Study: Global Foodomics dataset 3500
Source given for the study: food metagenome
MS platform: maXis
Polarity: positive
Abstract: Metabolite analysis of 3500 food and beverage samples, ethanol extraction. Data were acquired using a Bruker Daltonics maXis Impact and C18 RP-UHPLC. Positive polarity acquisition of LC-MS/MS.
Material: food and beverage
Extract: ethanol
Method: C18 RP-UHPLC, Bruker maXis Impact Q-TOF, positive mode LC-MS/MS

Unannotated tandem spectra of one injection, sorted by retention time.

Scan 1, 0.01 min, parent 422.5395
[98.9768,13]; [100.9932,8]; [112.9906,7]; [116.9851,9]; [130.9802,6]; [131.0019,69]; [149.0109,100]; [153.0059,7]; [167.0224,41]; [223.0485,6]; [269.9307,6]; [311.9477,7]; [331.9484,7]; [349.0166,6]; [351.9549,5]; [393.9686,8]; [414.9753,6]

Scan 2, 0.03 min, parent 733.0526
[115.0370,9]; [131.0013,28]; [149.0116,29]; [167.0219,19]; [376.4568,4]; [376.7579,4]; [377.0159,33]; [386.0230,7]; [602.0193,14]; [622.0303,100]; [623.0273,14]; [644.0106,41]; [697.9948,5]

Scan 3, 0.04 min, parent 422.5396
[112.9924,16]; [116.9858,9]; [125.9894,7]; [131.0013,78]; [149.0118,100]; [151.0093,7]; [153.0075,6]; [167.0224,49]; [185.0353,10]; [223.0449,7]; [289.9415,8]; [297.9875,7]; [329.9520,6]; [351.9596,8]; [377.0081,8]; [413.9796,8]

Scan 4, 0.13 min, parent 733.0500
[115.0363,6]; [131.0011,14]; [149.0118,27]; [167.0246,11]; [377.0159,39]; [602.0194,9]; [622.0290,100]; [623.0314,7]; [641.0030,4]; [641.5066,5]; [643.9382,5]; [644.0095,45]; [645.0104,5]

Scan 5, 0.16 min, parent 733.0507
[115.0368,13]; [131.0022,25]; [149.0118,21]; [167.0241,14]; [377.0183,27]; [386.0203,8]; [602.0186,9]; [622.0283,100]; [623.0303,20]; [643.9480,5]; [644.0092,58]; [645.0121,7]; [698.0007,5]

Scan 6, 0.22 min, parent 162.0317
[82.0122,4]; [84.0811,8]; [84.9594,10]; [85.0140,38]; [86.9930,17]; [97.0137,6]; [98.9914,6]; [103.0241,74]; [104.0222,8]; [105.0025,34]; [105.0225,8]; [106.9999,6]; [113.0059,5]; [115.0239,26]; [116.0238,7]; [121.0345,85]; [122.0357,16]; [123.0147,13]; [123.0312,11]; [124.0161,5]; [125.0157,6]; [131.0182,14]; [133.0344,100]; [134.0330,13]; [135.0323,14]; [149.0287,13]; [151.0446,58]; [152.0463,6]

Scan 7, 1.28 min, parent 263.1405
[70.0660,100]; [71.0700,4]; [84.0451,4]; [86.0962,94]; [87.1012,7]; [104.0532,17]; [120.0797,18]; [130.0505,5]; [131.0024,9]; [133.0322,24]; [146.0614,6]; [149.0132,10]; [150.0582,22]; [164.9851,8]; [166.0890,5]; [167.0237,8]; [169.1310,5]; [193.0517,6]

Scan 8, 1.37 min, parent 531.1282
[76.0401,3]; [99.0556,3]; [130.0497,7]; [145.0599,100]; [146.0630,8]; [160.0046,4]; [177.0300,4]; [179.0163,9]; [192.9961,3]; [195.0101,40]; [196.0133,7]; [198.0870,4]; [207.0103,16]; [208.0431,4]; [236.0372,12]; [264.0330,53]; [265.0343,9]; [297.0524,5]; [322.0419,5]

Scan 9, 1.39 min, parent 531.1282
[130.0481,9]; [145.0604,100]; [146.0637,9]; [149.0090,3]; [160.0048,7]; [179.0150,7]; [195.0108,44]; [207.0098,12]; [208.0422,6]; [236.0404,9]; [237.0252,3]; [264.0318,51]; [265.0355,7]; [297.0539,8]

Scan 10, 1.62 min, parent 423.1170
[107.0489,5]; [131.0023,4]; [149.0113,6]; [167.0220,5]; [174.9915,5]; [185.0123,15]; [193.0022,4]; [203.0230,44]; [204.0246,3]; [221.0331,100]; [222.0367,9]; [239.0433,19]; [249.0291,8]; [267.0382,3]; [277.0596,75]; [278.0613,7]; [295.0717,4]; [331.0707,7]; [349.0815,5]

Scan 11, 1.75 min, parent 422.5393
[98.9762,14]; [131.0011,100]; [149.0112,80]; [165.0191,12]; [167.0207,73]; [203.0220,23]; [221.0330,63]; [239.0476,13]; [277.0576,52]; [393.9787,13]

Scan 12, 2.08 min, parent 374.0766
[117.0322,4]; [135.0444,13]; [145.0272,9]; [163.0384,100]; [164.0422,8]; [215.0529,4]

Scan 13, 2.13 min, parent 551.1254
[135.0442,6]; [145.0271,5]; [163.0390,100]; [164.0422,12]; [166.0888,3]; [249.0282,4]; [265.1541,9]; [273.0304,7]; [405.0733,4]; [411.0619,14]; [429.0702,11]

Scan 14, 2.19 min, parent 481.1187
[85.0275,9]; [97.0256,7]; [127.0412,5]; [135.0443,6]; [163.0390,100]; [164.0403,14]; [203.0242,6]; [213.0072,9]; [218.1398,7]; [219.0171,10]; [231.0152,9]; [237.0282,25]; [249.0276,12]; [255.0168,10]; [267.0384,6]; [273.0283,27]; [286.1606,7]; [308.0436,5]; [309.0432,5]; [323.0427,7]; [341.0546,20]; [353.0548,7]; [367.0290,5]; [371.0621,9]; [393.0629,16]; [399.0597,12]; [411.0581,25]; [429.0647,20]

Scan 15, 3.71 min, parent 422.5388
[98.9760,12]; [120.0810,39]; [131.0020,100]; [136.0748,26]; [149.0112,99]; [160.1341,21]; [167.0233,89]; [183.1148,22]; [185.1624,16]; [193.0855,17]; [194.1186,17]; [200.0738,12]; [203.0232,14]; [210.1150,32]; [211.1136,13]; [234.1106,19]; [257.1856,39]; [289.9437,12]; [307.1250,12]; [413.9764,13]

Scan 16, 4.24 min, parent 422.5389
[112.9920,12]; [131.0017,63]; [134.9982,17]; [149.0120,100]; [167.0227,68]

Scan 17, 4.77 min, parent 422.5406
[98.9772,8]; [112.9922,14]; [119.0023,7]; [131.0014,69]; [149.0102,100]; [167.0218,39]; [185.0325,8]; [276.9874,7]; [289.9452,9]; [329.9548,7]; [333.9537,6]; [393.9589,9]; [415.9731,7]

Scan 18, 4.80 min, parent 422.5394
[98.9749,10]; [118.9991,12]; [131.0007,94]; [149.0117,100]; [150.0151,10]; [167.0220,51]; [287.9484,11]; [289.9461,13]

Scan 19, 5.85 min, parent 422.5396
[98.9749,10]; [100.9917,16]; [112.9903,13]; [116.9866,19]; [131.0009,91]; [149.0123,100]; [167.0225,57]; [331.9509,10]; [373.9659,10]; [393.9696,14]; [415.9749,14]

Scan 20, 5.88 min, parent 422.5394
[131.0004,75]; [149.0115,100]; [167.0227,52]; [331.9531,8]; [351.9624,7]; [371.9762,8]

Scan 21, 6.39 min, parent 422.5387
[98.9727,15]; [131.0011,100]; [134.9969,12]; [149.0131,64]; [167.0231,58]; [393.9748,19]

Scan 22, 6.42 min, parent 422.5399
[131.0004,93]; [149.0118,100]; [167.0236,42]; [377.0111,10]; [393.9690,15]; [413.9690,10]; [415.9739,13]

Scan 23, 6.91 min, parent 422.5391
[130.9998,79]; [135.0007,12]; [149.0117,100]; [167.0216,35]; [333.9456,12]

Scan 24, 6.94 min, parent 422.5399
[98.9743,12]; [112.9911,12]; [131.0013,70]; [134.9972,13]; [149.0118,100]; [167.0218,51]; [297.9890,12]; [331.9460,12]; [413.9713,15]

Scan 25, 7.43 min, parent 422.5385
[98.9746,19]; [131.0017,100]; [149.0131,80]; [167.0214,50]

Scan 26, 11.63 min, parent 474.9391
[90.9757,9]; [132.9874,10]; [135.0032,100]; [136.0065,7]; [158.9630,10]; [184.9777,13]; [226.9538,7]; [270.9807,7]; [296.9985,5]; [473.3491,11]

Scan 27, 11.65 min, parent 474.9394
[90.9782,6]; [129.9857,7]; [132.9867,18]; [135.0029,100]; [136.0068,5]; [158.9623,8]; [184.9787,14]; [226.9509,6]; [270.9763,5]; [473.3465,12]

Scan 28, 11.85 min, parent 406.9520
[132.9847,12]; [135.0030,100]; [184.9787,19]; [202.9895,5]; [270.9758,5]; [405.2407,7]

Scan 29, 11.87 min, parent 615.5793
[129.9903,4]; [132.9837,4]; [135.0017,12]; [179.0273,4]; [226.9494,3]; [296.9916,4]; [615.5782,100]

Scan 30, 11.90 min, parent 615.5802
[129.9860,3]; [135.0026,17]; [184.9807,4]; [226.9493,6]; [270.9747,3]; [296.9955,5]; [368.9287,3]; [615.5789,100]

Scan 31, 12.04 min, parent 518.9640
[132.9877,7]; [135.0017,100]; [136.0052,4]; [179.0283,6]; [184.9789,7]; [247.0181,7]; [270.9786,10]; [296.9937,4]; [315.0072,13]; [517.3645,7]

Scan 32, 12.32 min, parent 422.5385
[112.9941,6]; [116.9852,9]; [131.0010,83]; [134.9940,9]; [149.0122,100]; [167.0218,39]; [185.0297,6]; [257.9810,6]; [308.9269,7]; [331.9565,9]; [393.9706,12]; [413.9801,7]

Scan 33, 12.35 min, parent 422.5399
[98.9740,11]; [116.9843,11]; [131.0010,100]; [149.0122,98]; [167.0231,41]; [185.0336,10]; [225.8791,8]; [279.9323,11]; [282.9307,9]; [331.9506,10]; [393.9672,13]; [413.9713,10]; [415.9677,9]
